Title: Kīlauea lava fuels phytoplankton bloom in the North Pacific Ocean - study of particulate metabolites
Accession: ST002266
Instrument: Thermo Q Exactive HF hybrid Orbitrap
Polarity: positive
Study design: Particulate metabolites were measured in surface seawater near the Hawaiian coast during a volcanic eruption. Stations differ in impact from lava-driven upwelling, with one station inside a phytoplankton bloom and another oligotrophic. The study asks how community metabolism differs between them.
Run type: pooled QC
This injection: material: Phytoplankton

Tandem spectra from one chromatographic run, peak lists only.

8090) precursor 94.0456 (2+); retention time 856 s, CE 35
```text
50.517|110
62.025|362
71.030|9999
80.035|3381
82.015|116
82.538|3252
91.543|581
94.046|574
100.025|436
118.035|153
```

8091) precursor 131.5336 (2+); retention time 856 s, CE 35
```text
53.190|1454
62.917|1534
65.751|1435
75.234|1449
88.927|1769
96.515|2214
99.004|1975
122.019|6244
145.035|1838
219.787|9999
```

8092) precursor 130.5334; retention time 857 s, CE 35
```text
59.082|3445
66.887|4887
84.105|3714
88.953|6049
97.008|9999
120.024|6781
```

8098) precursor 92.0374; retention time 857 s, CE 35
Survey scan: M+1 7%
```text
52.019|9999
65.027|2457
65.039|731
```

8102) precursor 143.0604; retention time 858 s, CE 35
```text
60.958|2688
96.053|2951
101.071|6694
113.964|3506
118.967|9999
118.992|4834
119.988|8993
137.998|9179
```

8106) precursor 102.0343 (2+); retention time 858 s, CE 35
```text
56.966|8651
59.061|9999
67.511|3169
70.013|1183
74.061|946
76.516|2042
79.018|9169
88.024|6440
90.526|1793
99.532|1484
```

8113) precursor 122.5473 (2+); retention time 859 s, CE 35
```text
67.309|1789
79.018|3058
93.259|2133
100.025|9999
116.752|1783
118.035|2994
156.602|1929
215.890|1878
220.478|5825
220.491|6253
```

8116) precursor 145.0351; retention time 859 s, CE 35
```text
62.930|695
103.956|686
121.966|9999
122.019|104
```

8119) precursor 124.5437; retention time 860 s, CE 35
```text
55.001|2858
83.061|9910
84.870|2885
89.949|2889
101.025|9999
107.061|4696
119.036|4667
120.033|4015
```

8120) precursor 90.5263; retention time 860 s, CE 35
```text
55.185|7751
55.204|8900
72.212|9999
72.621|9248
```

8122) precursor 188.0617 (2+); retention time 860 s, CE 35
```text
57.071|6904
88.022|8949
123.964|7450
135.088|2242
146.981|2278
221.465|3652
221.478|9999
231.995|6205
239.928|2324
250.005|7450
```

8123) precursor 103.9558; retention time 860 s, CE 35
```text
51.901|912
58.066|9999
62.930|7226
79.957|939
98.978|942
```

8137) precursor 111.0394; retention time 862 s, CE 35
```text
72.938|100
77.999|606
87.005|9999
88.005|822
96.010|1576
97.010|815
99.014|319
```

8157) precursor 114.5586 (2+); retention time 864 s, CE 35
```text
72.938|8919
79.055|3539
90.948|4145
96.081|2857
97.065|1842
108.959|1611
131.975|1573
183.904|1355
218.838|9999
218.848|1789
```

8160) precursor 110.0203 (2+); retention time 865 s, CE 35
```text
77.999|712
86.007|590
86.506|434
87.005|9999
96.010|1606
98.512|3015
110.020|487
113.964|2391
131.974|1490
154.990|413
```

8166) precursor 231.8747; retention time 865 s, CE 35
```text
51.044|1742
55.044|1603
80.948|9999
93.028|1864
102.116|1710
134.059|1728
174.128|2924
198.820|1897
```

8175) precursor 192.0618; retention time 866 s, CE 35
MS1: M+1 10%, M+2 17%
```text
72.911|655
80.948|800
100.025|752
119.050|783
128.019|9999
133.065|1401
146.030|2744
148.855|662
151.035|1792
176.957|590
```

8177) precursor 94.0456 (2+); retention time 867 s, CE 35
```text
62.025|409
71.030|9999
80.035|3225
82.014|161
82.538|2976
89.040|213
91.543|438
94.046|496
100.025|371
118.035|159
```

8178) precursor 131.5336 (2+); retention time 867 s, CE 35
```text
59.268|1031
72.039|1023
94.960|1029
99.004|2195
101.821|1033
122.019|4179
170.374|1010
174.050|1013
219.073|9999
260.604|1113
```

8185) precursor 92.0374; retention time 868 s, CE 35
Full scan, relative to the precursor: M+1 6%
```text
52.019|9999
65.027|1710
92.037|781
```

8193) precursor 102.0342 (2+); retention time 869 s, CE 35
```text
56.966|8041
59.061|9999
67.511|1771
70.013|1172
74.061|915
76.516|1636
79.018|5039
88.024|5800
90.526|1273
99.532|1059
```

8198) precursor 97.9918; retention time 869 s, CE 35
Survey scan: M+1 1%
```text
56.050|1189
56.966|9999
57.949|325
```

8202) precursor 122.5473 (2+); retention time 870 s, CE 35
```text
54.850|1757
59.237|1704
82.014|2238
83.567|1578
88.024|2313
100.025|9999
118.035|2741
153.075|1634
220.488|9484
240.785|1601
```

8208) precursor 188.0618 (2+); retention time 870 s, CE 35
```text
57.071|4143
88.022|9174
123.965|9516
146.980|2866
147.930|2171
219.104|5971
219.117|9999
231.995|4560
250.005|3901
257.614|1974
```

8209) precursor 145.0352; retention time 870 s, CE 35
```text
62.930|637
103.956|676
121.966|9999
```

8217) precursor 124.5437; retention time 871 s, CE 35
```text
83.061|9999
101.026|7048
119.036|2737
```

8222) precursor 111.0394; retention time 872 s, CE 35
```text
72.938|134
77.999|688
87.005|9999
88.005|976
96.010|1603
97.010|604
99.014|106
```

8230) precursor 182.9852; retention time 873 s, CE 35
```text
99.980|1344
113.964|7221
117.991|9999
131.974|2785
136.001|9120
137.002|1317
141.007|2004
149.100|1800
159.017|2046
159.969|1926
```

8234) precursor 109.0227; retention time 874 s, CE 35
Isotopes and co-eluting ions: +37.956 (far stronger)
```text
59.068|1201
85.007|2722
86.007|9999
```

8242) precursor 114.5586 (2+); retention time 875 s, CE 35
```text
69.071|1736
72.938|9999
79.055|3660
90.948|2438
96.081|2509
97.065|1277
176.326|1351
206.715|1424
221.474|4436
221.487|2206
```

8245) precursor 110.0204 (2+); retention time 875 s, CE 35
```text
77.999|642
86.007|524
87.005|9999
89.507|354
96.010|1734
98.513|3247
110.020|396
113.964|2344
131.974|1550
154.990|412
```

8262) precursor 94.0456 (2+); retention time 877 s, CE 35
```text
62.025|254
71.030|9999
71.530|161
80.035|2920
82.538|3159
89.040|116
91.543|466
94.046|517
100.025|423
118.035|159
```

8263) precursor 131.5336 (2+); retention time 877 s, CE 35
```text
61.996|2790
99.004|2932
122.020|7607
123.058|2776
133.907|2527
187.012|2649
222.638|2658
222.657|9999
222.668|5634
252.420|2391
```

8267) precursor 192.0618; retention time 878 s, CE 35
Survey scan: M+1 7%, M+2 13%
```text
80.949|1126
82.014|788
111.960|764
119.050|1012
128.019|9999
133.065|2385
146.030|3008
171.137|983
```

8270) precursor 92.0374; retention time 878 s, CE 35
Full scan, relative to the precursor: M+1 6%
```text
52.019|9999
65.027|1293
79.957|695
92.037|1612
```

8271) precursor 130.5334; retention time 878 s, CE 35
```text
61.989|4567
88.953|4666
97.008|9999
110.931|4088
113.014|4481
113.146|5366
```

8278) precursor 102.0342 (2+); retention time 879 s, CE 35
```text
56.966|8656
59.061|9999
60.045|891
67.511|1954
74.061|895
76.516|1468
79.019|6332
88.024|5048
90.526|1337
99.532|1197
```

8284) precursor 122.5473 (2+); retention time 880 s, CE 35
```text
62.607|1729
77.016|1757
79.018|2831
82.014|1842
100.025|9999
118.035|3895
204.254|1718
222.650|6139
222.664|3551
222.674|1774
```

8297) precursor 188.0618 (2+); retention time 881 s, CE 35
```text
57.071|4616
88.022|9081
123.965|9120
129.005|2494
130.476|2632
146.980|4118
219.303|9999
219.317|8949
231.995|4582
250.006|3486
```

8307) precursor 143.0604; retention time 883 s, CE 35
```text
61.889|2210
77.950|2127
101.071|5322
118.968|9999
119.988|6420
137.998|5195
```

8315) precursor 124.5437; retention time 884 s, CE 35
```text
52.911|3344
83.015|3569
83.061|9999
100.025|3448
101.025|7938
102.022|4825
108.089|3620
108.118|3053
119.036|3797
119.837|4005
```

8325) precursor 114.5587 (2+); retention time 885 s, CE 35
```text
69.071|3998
72.082|1791
72.938|9999
79.055|3810
90.948|5315
96.081|4510
191.499|1727
194.349|1606
222.651|5667
222.664|2456
```

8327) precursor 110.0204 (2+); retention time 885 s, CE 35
```text
77.999|705
86.007|675
86.506|327
87.005|9999
89.507|571
96.010|1394
98.512|2289
110.020|444
113.964|1885
131.974|1025
```

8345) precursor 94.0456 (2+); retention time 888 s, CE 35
```text
62.025|494
71.030|9999
71.530|209
73.532|133
80.035|3767
82.014|113
82.538|3330
91.543|673
100.025|411
118.035|112
```

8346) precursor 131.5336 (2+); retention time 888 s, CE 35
```text
58.682|1506
68.836|1496
77.075|1339
98.641|1424
99.004|1658
121.854|1542
122.019|1987
123.668|1544
160.711|1548
220.181|9999
```

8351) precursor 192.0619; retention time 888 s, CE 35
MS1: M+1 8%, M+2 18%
```text
71.053|607
80.948|886
100.025|798
108.905|774
110.009|1017
119.049|786
128.019|9999
133.065|1849
146.030|2978
151.035|1337
```

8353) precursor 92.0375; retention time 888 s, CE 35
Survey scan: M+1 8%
```text
52.019|9999
65.027|1994
92.038|814
```

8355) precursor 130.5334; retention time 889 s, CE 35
```text
97.008|9999
110.855|4500
123.947|5722
```

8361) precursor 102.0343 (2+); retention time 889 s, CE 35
```text
56.966|5722
59.061|9999
60.045|813
67.511|1442
74.061|951
76.516|1117
79.019|5444
88.024|3618
90.526|1350
99.532|1016
```

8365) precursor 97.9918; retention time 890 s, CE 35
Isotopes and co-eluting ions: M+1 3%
```text
56.050|1798
56.966|9999
```

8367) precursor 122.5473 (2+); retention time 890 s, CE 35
```text
82.014|4042
88.355|1887
100.025|9999
118.035|5127
141.364|1751
149.087|1928
173.225|1784
191.759|1738
220.477|4407
220.490|7969
```

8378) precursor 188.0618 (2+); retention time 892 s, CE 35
```text
57.071|2051
71.197|1146
85.564|1093
88.022|4614
123.965|3730
146.980|2226
219.308|9999
220.320|1116
231.994|1835
250.006|3134
```

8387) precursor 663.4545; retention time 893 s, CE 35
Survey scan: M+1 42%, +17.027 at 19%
```text
57.071|524
80.949|119
220.027|431
327.078|342
383.141|2059
425.249|145
425.321|119
439.203|6879
495.266|9999
551.329|632
```

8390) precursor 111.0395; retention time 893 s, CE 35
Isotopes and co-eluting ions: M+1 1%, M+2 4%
```text
68.994|104
77.999|440
87.005|9999
88.005|867
96.010|1867
97.010|877
99.014|182
107.876|106
```

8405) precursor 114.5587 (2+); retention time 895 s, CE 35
```text
65.105|1585
69.071|3484
72.938|9999
79.055|4962
90.948|3856
96.081|4301
222.641|2420
222.657|4569
222.668|2946
226.309|2016
```

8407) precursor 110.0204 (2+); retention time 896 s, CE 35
```text
77.999|941
86.007|704
87.005|9999
89.507|290
96.010|1476
98.513|3049
110.021|524
113.964|2368
131.974|1568
154.990|361
```

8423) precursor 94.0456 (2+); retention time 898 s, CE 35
```text
62.025|220
71.030|9999
80.035|3288
82.538|3020
89.040|112
91.543|586
94.046|442
100.025|401
118.035|172
```

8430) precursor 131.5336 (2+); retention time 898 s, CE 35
```text
75.750|3933
87.539|3789
91.927|3921
96.516|3967
122.019|9999
153.915|3659
196.723|3515
222.649|7577
222.662|8534
222.672|7553
```

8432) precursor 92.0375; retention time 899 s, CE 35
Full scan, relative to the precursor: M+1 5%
```text
52.019|9999
65.027|1903
65.039|1209
86.887|711
92.038|1099
```

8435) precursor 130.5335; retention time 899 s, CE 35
```text
64.002|9999
82.986|8018
```

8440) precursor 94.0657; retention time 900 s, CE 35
```text
62.025|482
71.030|9999
80.035|2484
82.014|133
89.040|107
94.066|4489
```

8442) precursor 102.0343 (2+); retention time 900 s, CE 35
```text
56.966|6264
59.061|9999
67.511|1972
70.013|632
74.061|991
76.516|843
79.018|4858
88.024|3391
90.526|1122
99.531|769
```

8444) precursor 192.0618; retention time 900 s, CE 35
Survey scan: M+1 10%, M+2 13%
```text
78.082|640
80.948|1830
92.058|666
105.963|807
110.009|908
122.079|926
128.019|9999
133.065|1936
146.030|3401
151.035|1827
```

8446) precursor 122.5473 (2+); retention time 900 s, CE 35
```text
72.670|1340
82.015|2296
87.649|1340
100.025|8532
118.035|3384
190.153|1330
197.412|1266
204.320|1268
219.034|2235
219.047|9999
```

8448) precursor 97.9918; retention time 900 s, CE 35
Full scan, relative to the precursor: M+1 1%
```text
56.050|1174
56.966|9999
72.040|518
79.055|1181
```

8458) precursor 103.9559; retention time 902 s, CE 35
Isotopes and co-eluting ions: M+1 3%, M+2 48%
```text
58.066|9999
60.081|2873
62.092|1311
62.930|5901
```

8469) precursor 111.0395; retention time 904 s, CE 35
```text
51.958|102
77.999|705
87.005|9999
88.005|865
96.010|1822
97.010|1116
99.014|327
105.004|123
```

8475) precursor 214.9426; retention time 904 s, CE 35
```text
57.070|664
57.072|597
95.048|2663
95.052|1526
105.044|912
140.998|9999
141.005|4257
142.002|484
158.026|4160
158.032|1590
```

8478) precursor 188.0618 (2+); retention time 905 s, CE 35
```text
57.071|3801
88.022|8549
123.964|9999
137.336|3159
146.980|5302
222.643|5317
222.659|9335
222.670|5878
231.996|4902
250.005|4558
```

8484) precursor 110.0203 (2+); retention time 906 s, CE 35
```text
77.999|577
86.007|496
87.005|9999
89.507|362
96.010|1689
98.512|2666
110.020|393
113.964|2082
131.974|1432
154.990|330
```

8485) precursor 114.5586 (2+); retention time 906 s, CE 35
```text
69.070|4249
72.938|9999
79.055|3425
90.948|3252
96.081|3192
129.457|1743
188.597|1680
222.643|2731
222.657|4019
222.668|2682
```

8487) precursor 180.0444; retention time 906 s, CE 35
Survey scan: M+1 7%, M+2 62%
```text
56.966|9999
97.992|6025
102.948|651
108.119|392
116.002|1972
139.018|436
140.951|682
148.928|396
155.975|3325
156.975|785
```

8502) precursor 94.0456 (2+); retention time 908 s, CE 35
```text
62.024|290
71.030|9999
71.530|135
80.035|3130
82.014|112
82.538|2981
91.543|556
94.046|452
100.025|443
118.035|155
```

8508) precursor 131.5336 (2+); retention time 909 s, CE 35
```text
57.786|1950
96.515|2429
153.002|2104
203.785|1999
212.406|2198
216.539|2344
216.743|2357
222.636|2391
222.656|9999
222.669|4150
```

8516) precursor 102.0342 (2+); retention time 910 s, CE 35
```text
56.966|4448
59.061|9999
60.045|582
67.511|983
74.061|857
76.516|888
79.018|3833
88.024|2641
90.526|718
99.531|766
```

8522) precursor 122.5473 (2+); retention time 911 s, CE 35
```text
82.015|3005
85.570|1388
100.025|9999
118.035|3306
141.051|1368
156.820|1523
163.041|1516
219.035|2737
219.048|9318
228.318|1403
```

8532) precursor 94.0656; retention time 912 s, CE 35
```text
62.024|498
71.030|9999
80.035|2387
82.014|123
94.066|4292
```

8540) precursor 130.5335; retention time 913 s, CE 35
```text
84.902|6980
97.008|9999
114.992|5149
```

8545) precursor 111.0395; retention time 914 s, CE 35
```text
55.055|118
59.015|122
67.013|136
70.066|127
77.999|821
87.005|9999
88.005|1216
96.010|2125
97.010|1031
99.014|179
```

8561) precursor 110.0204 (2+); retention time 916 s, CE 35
```text
77.999|497
86.007|766
86.506|282
87.005|9999
96.010|2265
98.512|3008
110.020|814
113.964|2408
131.974|1760
154.990|333
```

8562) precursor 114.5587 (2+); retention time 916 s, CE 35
```text
61.422|1226
63.909|1322
69.071|3049
72.938|4300
79.055|5145
89.458|1206
90.948|2465
96.081|3718
185.627|1152
219.073|9999
```

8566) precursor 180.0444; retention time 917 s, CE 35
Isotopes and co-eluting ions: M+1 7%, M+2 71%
```text
56.966|9999
84.938|646
97.992|6669
116.002|2030
120.053|864
121.065|448
126.972|585
128.951|650
136.158|464
155.975|4440
```

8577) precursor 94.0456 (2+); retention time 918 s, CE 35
```text
50.517|166
62.025|319
71.030|9999
71.530|197
80.035|3344
82.538|2832
91.543|607
94.046|598
100.025|368
118.035|226
```

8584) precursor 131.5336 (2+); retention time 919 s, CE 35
```text
58.690|3159
72.045|3462
87.214|3674
91.030|3579
195.221|3735
222.645|9999
222.660|7675
222.670|4504
249.030|3174
255.525|3676
```

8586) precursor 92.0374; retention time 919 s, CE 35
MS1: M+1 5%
```text
52.019|9999
65.027|1666
65.039|927
66.022|932
92.038|1033
```

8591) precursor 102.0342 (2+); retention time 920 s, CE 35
```text
56.966|3486
59.061|9999
60.045|729
67.511|811
70.013|693
74.061|891
76.516|490
79.018|3427
88.024|2076
90.526|1164
```

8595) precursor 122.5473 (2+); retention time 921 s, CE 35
```text
69.394|2078
72.928|1772
82.014|1951
90.165|1677
100.025|9999
118.035|4900
185.032|1699
222.640|2513
222.657|4163
222.667|2976
```

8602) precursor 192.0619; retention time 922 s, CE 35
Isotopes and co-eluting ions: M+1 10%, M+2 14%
```text
62.078|681
69.043|794
84.928|663
110.009|1826
119.049|1049
124.085|662
128.019|9999
133.065|2342
146.030|2695
151.035|1246
```

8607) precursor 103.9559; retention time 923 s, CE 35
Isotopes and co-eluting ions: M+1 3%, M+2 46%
```text
58.066|9999
60.082|2199
62.930|5137
```

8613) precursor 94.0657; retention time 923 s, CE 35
```text
62.025|400
71.030|9999
80.035|2507
94.066|5483
```

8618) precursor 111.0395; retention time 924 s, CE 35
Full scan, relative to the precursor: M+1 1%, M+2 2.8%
```text
76.942|134
77.999|552
80.995|138
87.005|9999
88.005|1399
96.010|1918
97.010|1283
99.014|268
```

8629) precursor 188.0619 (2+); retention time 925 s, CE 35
```text
57.071|1267
69.166|1088
81.875|962
88.022|9999
123.965|3823
146.980|1725
219.451|4526
219.464|1905
231.995|1474
250.006|1968
```

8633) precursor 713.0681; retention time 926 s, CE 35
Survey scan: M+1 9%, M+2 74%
```text
66.914|7231
177.043|9999
299.188|8837
338.082|7045
411.765|8324
554.926|6977
685.474|7968
```

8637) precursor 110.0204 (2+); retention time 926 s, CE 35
```text
77.999|741
86.007|679
87.005|9999
89.507|377
96.010|2102
98.512|3569
110.020|543
113.964|2477
131.974|1850
154.990|330
```

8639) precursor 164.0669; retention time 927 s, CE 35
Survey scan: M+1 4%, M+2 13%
```text
68.889|131
82.014|1606
100.025|9999
105.034|1063
107.086|136
113.964|184
118.035|4616
123.041|2096
141.051|1237
159.946|131
```

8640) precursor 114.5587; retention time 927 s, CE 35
```text
50.011|2621
69.071|6946
72.081|2658
72.938|9999
75.917|2616
79.055|9704
90.948|6120
96.081|8120
110.882|2870
```

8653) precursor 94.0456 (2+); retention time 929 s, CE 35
```text
62.025|345
71.030|9999
73.532|161
80.035|3220
82.014|111
82.538|2627
91.543|571
94.045|530
100.025|432
118.035|209
```

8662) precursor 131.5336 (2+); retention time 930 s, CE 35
```text
52.964|2839
84.218|2849
121.698|2868
146.439|2898
167.069|3195
198.158|3076
209.965|2827
222.634|5185
222.653|9999
222.663|6547
```

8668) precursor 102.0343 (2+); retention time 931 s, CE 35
```text
56.966|3220
59.061|9999
60.045|984
67.511|923
74.061|1079
76.516|399
79.018|2820
88.024|2124
90.526|1097
99.532|454
```

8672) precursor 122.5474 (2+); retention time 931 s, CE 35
```text
79.019|1415
82.014|2293
100.025|9999
118.035|4783
140.850|1153
222.638|1944
222.653|3698
222.664|2096
226.036|1232
240.083|1385
```
